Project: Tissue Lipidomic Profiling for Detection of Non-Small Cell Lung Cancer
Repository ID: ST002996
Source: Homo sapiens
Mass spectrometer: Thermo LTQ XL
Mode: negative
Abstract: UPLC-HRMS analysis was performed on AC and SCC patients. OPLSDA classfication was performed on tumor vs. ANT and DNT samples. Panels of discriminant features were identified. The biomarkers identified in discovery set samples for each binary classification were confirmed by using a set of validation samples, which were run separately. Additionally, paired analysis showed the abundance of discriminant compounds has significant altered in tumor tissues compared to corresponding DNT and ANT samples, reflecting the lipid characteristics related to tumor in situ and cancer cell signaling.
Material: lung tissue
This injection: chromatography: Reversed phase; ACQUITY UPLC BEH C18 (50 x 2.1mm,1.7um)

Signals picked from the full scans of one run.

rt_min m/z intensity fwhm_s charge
5.52 736.4926 6.7e5 18 1
5.55 758.4985 2.2e6 21 1
5.55 762.5077 1.4e6 27 -
5.55 763.5616 5.7e5 15 -
5.57 800.5456 7.2e6 15 1
5.57 1087.6200 7.4e5 18 1
5.61 745.5037 2.8e7 34 1
5.61 927.5828 1.6e6 18 1
5.67 850.5612 4.5e6 15 1
5.74 738.5089 2.0e6 37 1
5.74 1113.6355 5.8e5 11 1
5.76 112.9842 3.0e6 21 -
5.76 316.7392 1.3e6 12 -
5.76 224.8031 1.1e6 15 -
5.76 953.5987 8.9e5 13 1
5.76 226.8009 7.6e5 7 -
5.78 876.5767 7.1e5 15 1
5.87 554.4791 2.1e6 13 1
5.87 571.4693 6.2e5 6 1
5.89 771.5191 3.3e7 29 1
5.89 622.4670 1.3e6 15 1
5.92 808.5139 1.2e6 18 1
5.94 750.5299 2.6e7 15 1
5.94 815.5544 7.4e5 18 1
5.96 747.5671 7.7e7 16 1
5.96 687.5435 2.1e6 13 1
5.96 871.5327 1.6e6 12 1
5.99 747.5186 3.8e7 17 1
5.99 784.5136 2.9e6 17 1
5.99 843.5404 1.2e6 11 1
6.01 721.5031 3.7e6 21 1
6.01 869.5554 1.7e6 13 1
6.03 712.4923 5.7e5 17 1
6.05 773.5352 9.5e7 19 1
6.05 797.5343 5.7e6 16 1
6.05 648.4826 5.7e6 15 1
6.05 580.4950 5.6e6 16 1
6.05 570.4661 1.4e6 9 1
6.07 597.4853 1.5e6 10 1
6.09 799.5488 2.7e6 17 -
6.09 906.6173 7.0e5 19 1
6.11 826.5615 4.1e7 16 1
6.11 733.5036 1.2e6 12 1
6.18 762.5084 4.0e6 16 1
6.20 720.4976 2.3e6 20 -
6.20 788.5238 1.6e6 18 1
6.22 776.5454 2.1e7 24 1
6.22 852.5767 9.7e6 14 1
6.22 112.9842 5.1e6 23 -
6.26 909.5505 1.7e6 16 1
6.26 295.0646 7.2e5 24 1
6.39 878.5926 6.3e5 25 1
6.41 802.5621 7.4e7 18 1
6.41 834.5298 2.0e7 14 -
6.41 870.5490 6.7e5 15 1
6.44 112.9842 4.6e6 8 -
6.44 759.5198 1.4e6 11 -
6.46 742.5389 6.3e5 18 1
6.46 699.4980 5.5e5 10 1
6.48 821.5341 2.9e6 11 1
6.48 809.5188 2.1e6 16 -
6.52 823.5490 1.6e6 13 1
6.54 835.5342 1.9e7 21 1
6.54 828.5766 1.8e7 35 1
6.54 734.4987 7.1e5 21 1
6.63 885.5514 7.2e7 28 1
6.63 721.5033 2.6e7 12 1
6.63 749.5814 5.4e6 19 1
6.63 911.5654 1.3e6 29 1
6.69 738.5086 8.5e6 21 1
6.71 568.4948 1.1e6 17 1
6.78 747.5192 4.7e7 33 1
6.78 929.5980 9.6e5 27 1
6.80 764.5211 7.8e6 22 1
6.82 810.5669 7.7e6 16 1
6.82 797.5342 3.5e6 30 1
6.89 761.5161 1.6e6 40 -
6.93 836.5828 1.3e6 17 1
6.93 761.5815 8.4e5 19 1
6.95 810.5298 1.2e7 39 1
6.95 760.5142 3.5e6 44 -
6.95 838.5505 5.8e5 36 -
6.97 746.5137 1.4e7 21 -
6.97 863.5568 2.3e6 56 -
6.97 790.5660 1.0e6 22 1
6.99 231.9312 6.9e5 61 -
7.04 840.5755 6.5e5 12 1
7.10 861.5505 1.5e7 57 1
7.10 714.5087 1.0e7 23 1
7.10 772.5284 2.8e6 28 -
7.10 112.9842 2.3e6 15 -
7.19 812.5818 7.1e6 19 1
7.21 773.5348 3.0e7 44 1
7.21 740.5245 1.4e7 23 1
7.21 838.5970 5.7e6 18 1
7.21 786.5662 1.6e6 17 1
7.36 112.9842 3.0e6 9 -
7.38 878.5925 1.4e6 18 1
7.38 816.5764 1.4e6 18 1
7.40 854.5923 3.3e6 20 1
7.43 112.9842 2.8e6 5 -
7.50 788.5817 2.0e6 16 1
7.52 112.9842 2.8e6 6 -
7.54 279.0892 7.9e5 29 -
7.54 880.6053 5.5e5 20 -
7.62 786.5299 1.4e7 55 1
7.64 126.9037 9.6e5 15 -
7.66 664.4177 6.4e5 9 1
7.68 599.5009 5.5e6 17 1
7.70 582.5112 5.7e7 12 1
7.70 572.4818 4.3e6 23 1
7.70 536.5042 1.5e6 10 1
7.79 650.4985 1.6e7 18 1
7.83 722.5143 6.5e7 26 1
7.83 574.4781 1.3e6 24 -
7.85 778.5617 7.9e7 28 1
7.85 112.9842 4.0e6 9 -
7.85 904.5932 1.1e6 21 1
7.89 846.5481 5.9e5 24 1
7.91 748.5290 3.1e7 23 1
7.91 887.5657 6.7e6 15 1
7.91 608.5263 7.7e5 16 -
7.91 718.5389 7.5e5 25 1
7.93 775.5506 4.7e7 15 1
7.93 112.9841 3.8e6 9 -
7.93 781.5703 2.0e6 25 -
7.93 676.5148 7.9e5 16 1
7.93 911.5656 7.0e5 13 1
7.98 836.5450 1.3e7 15 1
7.98 799.5499 1.4e6 16 1
7.98 735.5192 1.1e6 14 -
7.98 849.5496 5.8e5 13 1
8.02 812.5456 3.6e7 14 1
8.02 744.5196 3.3e6 14 1
8.02 776.6005 1.3e6 28 -
8.02 871.5716 1.2e6 14 1
8.02 794.5348 6.2e5 14 1
8.04 801.5653 9.2e5 23 -
8.06 804.5771 4.1e7 24 1
8.08 854.5924 1.3e7 23 1
8.08 698.5138 5.1e6 17 1
8.08 761.5355 4.3e6 11 1
8.08 770.5348 6.3e5 17 1
8.10 775.5973 2.7e6 25 -
8.12 112.9841 4.3e6 10 -
8.12 880.6079 6.0e5 21 1
8.14 790.5396 2.7e6 20 1
8.16 913.5816 2.0e6 17 1
8.16 725.5327 1.7e6 37 1
8.23 649.5143 6.5e5 17 -
8.25 792.5513 8.1e5 21 1
8.37 838.5610 1.6e7 21 1
8.43 830.5930 3.5e7 22 1
8.44 112.9842 5.1e6 21 1
8.48 652.5141 2.4e6 15 1
8.48 833.6017 1.0e6 23 -
8.50 792.5805 5.8e5 16 -
8.52 584.5267 3.1e6 23 1
8.58 863.5664 1.5e7 38 1
8.58 295.0646 7.0e5 32 -
8.58 601.5170 5.5e5 22 -
8.60 762.5305 9.9e5 45 1
8.69 749.5342 9.4e6 21 -
8.73 736.5295 2.5e6 30 1
8.73 690.5087 7.1e5 28 -
8.73 840.6129 6.3e5 22 1
8.85 596.5266 5.9e5 17 1
8.87 775.5504 2.7e7 40 1
8.87 762.5665 2.5e6 24 1
8.87 112.9842 2.0e6 18 -
8.91 716.5244 8.8e6 28 1
8.94 766.5403 3.0e7 25 1
8.94 792.5535 1.4e6 25 1
9.06 788.5467 9.0e7 38 1
9.06 838.5985 8.1e5 23 1
9.08 856.6078 3.3e6 22 1
9.08 889.5817 6.1e5 55 1
9.13 792.5805 6.5e5 20 1
9.21 815.5644 1.1e6 55 -
9.21 818.5932 7.9e5 22 1
9.23 774.5446 6.8e6 22 -
9.28 112.9842 1.9e6 8 -
9.32 742.5403 2.0e7 21 1
9.32 764.5817 3.9e6 24 1
9.32 814.5612 2.4e6 53 -
9.36 802.5612 1.8e6 38 1
9.36 840.5747 7.2e5 42 -
9.37 790.5974 3.8e6 27 1
9.45 840.6137 2.1e6 21 1
9.47 381.0846 5.8e5 66 -
9.48 191.0190 1.1e7 134 -
9.52 112.9842 2.5e6 13 -
9.54 192.0223 7.6e5 133 -
9.67 112.9842 3.0e6 9 -
9.72 882.6241 9.6e5 21 1
9.74 792.5542 1.2e6 29 -
9.89 674.5136 1.1e6 30 1
9.89 793.5573 5.9e5 29 -
9.93 768.5552 3.2e6 30 1
10.04 750.5461 6.8e7 23 1
